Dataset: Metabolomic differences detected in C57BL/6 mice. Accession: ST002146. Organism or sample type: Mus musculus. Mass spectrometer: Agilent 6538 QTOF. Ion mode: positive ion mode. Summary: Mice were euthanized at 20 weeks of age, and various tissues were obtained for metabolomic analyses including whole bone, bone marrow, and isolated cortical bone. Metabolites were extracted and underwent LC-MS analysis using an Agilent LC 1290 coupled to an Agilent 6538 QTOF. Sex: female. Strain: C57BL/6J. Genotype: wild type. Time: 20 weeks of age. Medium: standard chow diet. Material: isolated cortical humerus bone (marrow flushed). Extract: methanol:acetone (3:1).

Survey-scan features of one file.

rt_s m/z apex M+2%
214 396.737 2.2e3 -
214 775.521 2.2e3 -
214 412.710 2.2e3 -
214 574.607 2.0e3 -
214 610.635 1.7e3 -
214 100.914 1.7e3 -
214 572.608 1.5e3 -
214 212.835 1.5e3 -
214 482.696 1.5e3 -
215 101.058 7.7e3 -
215 627.265 5.8e3 -
215 286.765 4.1e3 -
215 522.594 3.5e3 -
215 416.704 2.7e3 -
215 588.580 2.5e3 -
215 424.737 2.2e3 -
215 738.446 2.2e3 -
215 598.612 2.2e3 -
215 822.407 2.1e3 -
215 478.610 2.0e3 -
215 182.113 1.9e3 -
215 580.550 1.9e3 -
215 1121.661 1.8e3 -
215 662.518 1.8e3 -
215 706.497 1.7e3 -
215 813.465 1.5e3 -
215 926.431 1.5e3 -
215 994.319 1.4e3 -
215 960.374 1.4e3 -
217 288.765 6.3e3 -
217 748.488 3.2e3 -
217 290.760 3.1e3 -
217 274.790 3.1e3 -
217 404.681 2.7e3 -
217 616.588 2.5e3 -
217 650.533 2.3e3 -
217 365.100 2.3e3 -
217 538.568 2.3e3 -
217 532.620 2.3e3 -
217 790.459 2.3e3 -
217 448.660 2.1e3 -
217 436.631 2.0e3 -
217 606.551 2.0e3 -
217 620.532 2.0e3 -
217 604.557 1.9e3 -
217 622.527 1.8e3 -
217 860.438 1.8e3 -
217 838.381 1.7e3 -
217 676.538 1.7e3 -
217 785.441 1.5e3 -
217 780.430 1.5e3 -
217 718.518 1.5e3 -
217 678.493 1.5e3 -
218 306.736 3.6e3 -
218 430.685 3.2e3 -
218 420.654 2.9e3 -
218 748.478 2.9e3 -
218 1125.640 2.9e3 -
218 381.073 2.2e3 -
218 790.469 2.2e3 -
218 111.088 2.2e3 -
218 666.507 2.1e3 -
218 554.544 2.1e3 -
218 680.488 2.1e3 -
218 656.569 2.1e3 -
218 490.637 2.1e3 -
218 536.568 2.1e3 -
218 732.494 2.1e3 -
218 769.470 2.0e3 -
218 546.596 2.0e3 -
218 504.617 2.0e3 -
218 406.677 1.9e3 -
218 832.440 1.8e3 -
218 854.361 1.8e3 -
218 690.513 1.8e3 -
218 442.712 1.7e3 -
218 864.385 1.7e3 -
218 646.538 1.7e3 -
218 874.422 1.7e3 -
218 626.612 1.6e3 -
218 950.344 1.5e3 -
218 850.409 1.5e3 -
218 296.798 1.5e3 -
218 890.397 1.5e3 -
219 242.077 4.7e3 -
219 302.741 4.6e3 -
219 643.235 3.0e3 -
219 764.452 2.5e3 -
219 432.679 2.5e3 -
219 446.658 2.5e3 -
219 548.598 2.3e3 -
219 322.708 2.2e3 -
219 480.605 2.2e3 -
219 638.507 2.1e3 -
219 746.472 2.0e3 -
219 664.507 1.9e3 -
219 866.385 1.9e3 -
219 658.567 1.8e3 -
219 868.381 1.7e3 -
219 696.466 1.7e3 -
219 558.622 1.7e3 -
219 520.593 1.6e3 -
219 916.400 1.5e3 -
219 992.330 1.5e3 -
219 418.659 1.5e3 -
219 660.559 1.5e3 -
219 922.344 1.5e3 -
219 908.367 1.4e3 -
219 494.581 1.4e3 -
219 578.549 1.4e3 -
221 304.735 7.1e3 -
221 238.836 4.4e3 -
221 246.780 4.2e3 -
221 320.712 4.0e3 -
221 172.847 2.8e3 -
221 422.653 2.5e3 -
221 586.851 2.4e3 -
221 789.472 2.1e3 -
221 318.716 2.0e3 -
221 682.485 2.0e3 -
221 630.561 2.0e3 -
221 514.643 1.9e3 -
221 530.623 1.9e3 -
221 741.473 1.9e3 -
221 428.688 1.7e3 -
221 882.362 1.7e3 -
221 791.486 1.7e3 -
221 848.410 1.6e3 -
221 356.749 1.5e3 -
221 818.452 1.4e3 -
221 312.771 1.4e3 -
221 230.805 1.4e3 -
221 584.629 1.4e3 -
222 116.887 9.4e3 -
222 751.517 2.3e3 -
222 462.638 2.1e3 -
222 616.580 1.9e3 -
222 488.636 1.9e3 -
222 918.399 1.7e3 -
222 322.053 1.5e3 -
222 800.483 1.5e3 -
222 726.548 1.5e3 -
222 888.392 1.4e3 -
222 636.505 1.4e3 -
224 146.115 3.9e3 -
224 170.850 3.3e3 -
224 763.462 2.9e3 -
224 725.499 2.9e3 -
224 244.785 2.7e3 -
224 686.570 2.2e3 -
224 298.791 1.9e3 -
224 498.666 1.5e3 -
225 243.177 4.4e3 -
225 240.834 3.9e3 -
225 225.985 3.0e3 -
225 408.763 1.9e3 -
225 784.506 1.7e3 -
225 540.652 1.7e3 -
225 210.013 1.7e3 -
225 900.427 1.5e3 -
225 270.014 1.5e3 -
225 944.398 1.4e3 -
226 188.031 6.8e3 -
226 440.710 3.1e3 -
226 246.070 2.5e3 -
226 566.656 2.2e3 -
226 582.630 1.6e3 -
226 650.621 1.4e3 -
228 254.810 6.8e3 -
228 113.050 3.2e3 -
228 1165.693 2.2e3 -
228 268.052 2.2e3 -
228 422.739 2.0e3 -
228 300.000 1.5e3 -
229 594.340 1.0e4 -
229 256.807 5.3e3 -
229 1169.667 3.9e3 31
229 340.002 1.7e3 -
229 668.592 1.6e3 -
229 860.525 1.4e3 -
230 588.343 7.7e3 -
230 604.318 7.1e3 -
230 602.328 5.7e3 -
230 448.741 2.1e3 -
230 592.662 1.8e3 -
230 810.512 1.7e3 -
230 644.674 1.6e3 -
230 922.476 1.6e3 -
230 426.731 1.6e3 -
230 828.572 1.4e3 -
230 202.175 1.4e3 -
230 844.548 1.4e3 -
230 850.495 1.4e3 -
232 318.157 7.0e3 -
232 282.277 2.4e3 -
232 257.979 1.9e3 -
232 466.716 1.7e3 -
232 273.949 1.6e3 -
232 702.629 1.6e3 -
232 508.703 1.6e3 -
